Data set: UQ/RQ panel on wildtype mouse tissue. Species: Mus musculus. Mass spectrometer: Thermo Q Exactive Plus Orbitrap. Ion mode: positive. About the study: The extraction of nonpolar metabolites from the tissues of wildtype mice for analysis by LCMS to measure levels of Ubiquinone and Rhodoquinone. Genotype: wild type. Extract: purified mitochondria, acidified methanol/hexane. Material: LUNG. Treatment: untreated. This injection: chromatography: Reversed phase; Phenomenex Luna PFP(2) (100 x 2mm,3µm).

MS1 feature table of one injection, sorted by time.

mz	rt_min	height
649.441	9.43	1.7e4
730.422	9.44	2.0e4
689.533	9.44	1.6e4
885.695	9.44	1.9e4
935.704	9.44	1.8e4
863.622	9.44	1.3e4
702.524	9.45	1.7e4
871.720	9.45	2.1e4
918.702	9.45	1.6e4
775.577	9.45	1.4e4
898.752	9.46	2.2e4
753.518	9.46	2.2e4
793.599	9.46	2.1e4
648.474	9.46	1.4e4
905.615	9.46	1.3e4
642.513	9.46	2.8e4
649.450	9.46	1.4e4
867.688	9.47	2.6e4
702.538	9.47	1.8e4
666.464	9.47	1.4e4
868.694	9.48	1.7e4
633.638	9.48	1.3e4
659.516	9.48	1.3e4
899.749	9.48	2.0e4
935.884	9.48	1.8e4
891.679	9.48	1.8e4
791.555	9.48	1.6e4
761.578	9.48	1.3e4
744.582	9.48	1.5e4
880.622	9.49	1.4e4
614.488	9.49	2.6e4
730.564	9.49	2.0e4
776.581	9.49	2.0e4
819.595	9.49	1.4e4
937.722	9.49	1.4e4
774.586	9.49	1.3e4
669.427	9.49	2.4e4
879.609	9.50	2.3e4
748.559	9.50	1.8e4
753.508	9.50	1.7e4
639.618	9.50	1.5e4
703.533	9.50	1.3e4
733.542	9.50	1.3e4
619.435	9.50	1.5e4
934.883	9.50	2.6e4
937.710	9.50	1.8e4
780.563	9.50	1.4e4
659.509	9.50	1.3e4
682.490	9.50	1.5e4
673.528	9.50	1.3e4
689.530	9.51	1.8e4
677.483	9.51	1.5e4
854.578	9.51	1.3e4
750.524	9.51	2.4e4
733.555	9.51	1.3e4
601.468	9.51	1.7e4
638.619	9.51	2.4e4
727.462	9.51	2.0e4
706.509	9.51	1.6e4
791.545	9.51	1.5e4
858.675	9.51	1.3e4
896.724	9.52	3.9e4
870.712	9.52	2.3e4
730.550	9.52	1.8e4
871.732	9.52	1.8e4
884.687	9.52	1.8e4
836.582	9.52	1.6e4
775.576	9.52	1.4e4
610.616	9.52	5.1e4
717.555	9.52	1.4e4
832.645	9.53	1.4e4
774.585	9.53	1.3e4
935.701	9.54	1.7e4
791.556	9.54	1.4e4
749.551	9.54	1.4e4
865.665	9.54	1.3e4
601.475	9.55	1.5e4
677.490	9.55	1.4e4
638.614	9.55	2.3e4
907.665	9.55	2.2e4
924.763	9.55	1.8e4
892.687	9.55	1.4e4
869.707	9.55	3.5e4
894.709	9.55	2.9e4
920.713	9.55	2.6e4
883.681	9.55	2.1e4
753.511	9.55	1.9e4
835.574	9.55	1.8e4
645.506	9.55	1.8e4
710.513	9.55	1.7e4
700.559	9.55	1.7e4
943.715	9.55	1.4e4
648.472	9.55	1.3e4
638.643	9.55	2.2e4
924.751	9.55	1.3e4
935.885	9.56	1.7e4
841.678	9.56	1.4e4
673.529	9.56	1.6e4
751.528	9.56	2.2e4
884.687	9.57	1.8e4
774.585	9.57	1.3e4
925.758	9.57	1.3e4
867.693	9.57	2.5e4
817.449	9.57	2.3e4
870.713	9.57	2.2e4
730.423	9.57	2.0e4
913.717	9.57	1.8e4
865.673	9.57	1.5e4
814.643	9.57	1.4e4
655.382	9.57	1.3e4
687.411	9.57	1.3e4
811.563	9.58	1.5e4
626.397	9.58	1.4e4
907.673	9.58	2.2e4
656.531	9.58	1.4e4
656.526	9.58	1.7e4
682.491	9.58	1.6e4
884.695	9.58	1.5e4
682.485	9.58	1.9e4
788.605	9.59	1.7e4
677.483	9.59	1.7e4
791.554	9.59	1.4e4
836.582	9.59	1.4e4
945.723	9.59	1.3e4
633.457	9.59	1.3e4
750.524	9.59	2.2e4
713.443	9.59	1.9e4
891.688	9.59	1.8e4
935.703	9.59	1.8e4
863.619	9.59	1.6e4
935.870	9.59	1.5e4
693.473	9.59	1.3e4
911.703	9.59	2.7e4
886.698	9.59	1.5e4
710.503	9.59	1.4e4
638.618	9.59	2.5e4
731.489	9.60	2.1e4
774.575	9.60	1.3e4
666.631	9.60	2.2e4
898.750	9.60	2.1e4
792.587	9.60	1.8e4
610.616	9.60	4.7e4
879.608	9.60	2.1e4
723.510	9.61	2.8e4
935.884	9.61	1.6e4
912.715	9.61	1.8e4
617.471	9.61	1.5e4
643.519	9.61	1.4e4
879.614	9.61	2.0e4
601.469	9.61	1.8e4
762.561	9.61	1.5e4
690.526	9.62	1.8e4
909.702	9.62	2.1e4
719.556	9.62	1.3e4
751.526	9.62	2.0e4
710.510	9.63	1.7e4
649.449	9.63	1.6e4
666.637	9.64	2.4e4
884.689	9.64	1.8e4
910.698	9.64	1.7e4
885.700	9.64	1.9e4
619.437	9.64	1.4e4
967.667	9.65	1.4e4
933.697	9.65	1.3e4
666.464	9.66	1.5e4
689.528	9.66	1.5e4
788.609	9.66	1.7e4
937.716	9.66	1.6e4
899.749	9.66	1.3e4
673.537	9.67	1.5e4
674.515	9.67	1.3e4
610.630	9.67	5.0e4
911.698	9.67	2.4e4
924.763	9.67	1.7e4
601.466	9.67	1.5e4
935.703	9.68	1.9e4
892.689	9.68	1.4e4
624.607	9.68	1.4e4
922.743	9.68	2.5e4
867.693	9.68	2.5e4
879.603	9.68	2.1e4
924.748	9.68	1.7e4
868.709	9.68	1.5e4
912.714	9.68	1.4e4
918.701	9.68	1.4e4
775.579	9.68	1.3e4
686.427	9.68	3.5e4
638.619	9.68	2.2e4
677.479	9.68	1.5e4
935.727	9.68	1.5e4
835.574	9.69	1.8e4
788.892	9.69	1.7e4
659.512	9.69	1.6e4
791.553	9.69	1.4e4
617.471	9.69	1.6e4
753.515	9.69	2.0e4
797.532	9.69	1.3e4
639.411	9.69	1.5e4
704.517	9.70	2.4e4
713.444	9.70	1.9e4
